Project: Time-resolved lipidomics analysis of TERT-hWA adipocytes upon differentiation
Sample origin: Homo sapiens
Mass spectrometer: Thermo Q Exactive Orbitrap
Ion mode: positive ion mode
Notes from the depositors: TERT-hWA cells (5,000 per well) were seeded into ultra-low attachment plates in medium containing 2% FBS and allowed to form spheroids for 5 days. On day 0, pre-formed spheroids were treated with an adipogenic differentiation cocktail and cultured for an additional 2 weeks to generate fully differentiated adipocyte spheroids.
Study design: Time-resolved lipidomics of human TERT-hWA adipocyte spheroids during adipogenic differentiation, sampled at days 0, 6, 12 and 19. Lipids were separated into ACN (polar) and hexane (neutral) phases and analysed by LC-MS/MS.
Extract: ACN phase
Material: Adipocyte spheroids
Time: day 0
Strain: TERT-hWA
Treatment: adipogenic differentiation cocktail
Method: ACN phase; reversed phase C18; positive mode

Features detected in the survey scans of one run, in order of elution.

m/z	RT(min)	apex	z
344.1856	18.22	5.3e4	-
420.2601	18.26	5.1e4	-
285.1692	18.26	4.7e4	-
384.3475	18.26	4.7e4	-
368.2923	18.30	5.1e4	-
298.2458	18.30	4.8e4	-
271.0331	18.35	7.0e4	-
514.8763	18.35	5.7e4	-
536.8034	18.35	5.6e4	-
321.2405	18.35	4.4e4	-
315.1499	18.39	4.6e4	-
378.3217	18.39	4.1e4	-
341.1944	18.44	4.6e4	-
556.9439	18.44	4.2e4	-
291.1933	18.44	4.0e4	-
446.8883	18.48	8.2e4	-
672.5263	18.48	4.9e4	-
279.1207	18.48	3.8e4	-
495.8344	18.57	4.5e4	-
289.1774	18.57	3.9e4	-
538.1462	18.57	3.8e4	-
320.2435	18.61	5.0e4	-
828.8107	18.66	1.5e5	-
326.2542	18.66	4.6e4	-
267.2320	18.66	4.4e4	-
288.2254	18.66	3.7e4	-
803.5441	18.70	5.3e4	-
628.1939	18.70	4.7e4	-
283.9732	18.70	4.5e4	-
338.2322	18.70	4.2e4	-
557.4461	18.75	6.1e4	-
385.2925	18.75	4.7e4	-
328.3213	18.75	4.3e4	-
613.1837	18.75	3.9e4	-
567.8927	18.79	7.3e4	-
702.5370	18.84	5.5e4	-
601.4720	18.84	4.1e4	-
480.1584	18.88	5.3e4	-
381.3413	18.88	4.5e4	-
420.2600	18.92	4.6e4	-
267.2686	18.92	4.2e4	-
750.7945	18.97	1.0e5	-
332.9159	18.97	6.3e4	-
820.7787	18.97	5.2e4	-
399.2003	18.97	4.6e4	-
665.4612	19.01	4.8e4	-
318.1187	19.01	4.5e4	-
360.2377	19.01	4.1e4	-
625.8495	19.01	4.1e4	-
289.1415	19.01	3.9e4	-
378.9008	19.06	9.0e4	-
719.8547	19.06	8.9e4	-
310.9132	19.06	7.3e4	-
672.5262	19.06	4.8e4	-
283.1755	19.06	4.5e4	-
368.4254	19.06	4.4e4	-
463.1312	19.10	3.9e4	-
557.8642	19.19	4.1e4	-
392.2288	19.19	3.8e4	-
306.2426	19.24	5.8e4	-
285.2426	19.24	5.2e4	-
954.7568	19.24	4.7e4	-
1032.7737	19.24	4.5e4	-
431.9179	19.33	1.1e5	-
300.2537	19.33	5.7e4	-
563.8223	19.33	4.3e4	-
457.3499	19.33	4.2e4	-
271.2271	19.37	5.3e4	-
384.3473	19.37	4.5e4	-
360.2374	19.37	3.9e4	-
563.3708	19.37	3.8e4	-
701.4091	19.42	5.7e4	-
322.2228	19.46	5.8e4	-
407.2799	19.46	4.2e4	-
693.8372	19.50	4.9e4	-
318.2278	19.50	4.6e4	-
344.1857	19.50	4.0e4	-
315.1497	19.55	5.5e4	-
304.2123	19.55	4.6e4	-
358.8542	19.55	4.3e4	-
286.1653	19.55	3.8e4	-
300.1810	19.59	5.3e4	-
265.1049	19.59	5.1e4	-
337.1625	19.59	5.0e4	-
544.8921	19.59	4.7e4	-
368.2921	19.59	4.7e4	-
336.2383	19.59	4.5e4	-
635.8801	19.64	5.5e4	-
300.1137	19.64	5.3e4	-
288.2254	19.64	4.4e4	-
305.1722	19.64	4.2e4	-
441.2109	19.64	4.0e4	-
898.7892	19.68	1.2e5	-
903.7411	19.68	1.1e5	1
700.6281	19.68	1.1e5	1
846.7559	19.68	4.8e4	-
448.3508	19.68	4.7e4	-
301.1632	19.68	4.1e4	-
432.9191	19.68	4.0e4	-
468.8155	19.72	5.3e4	-
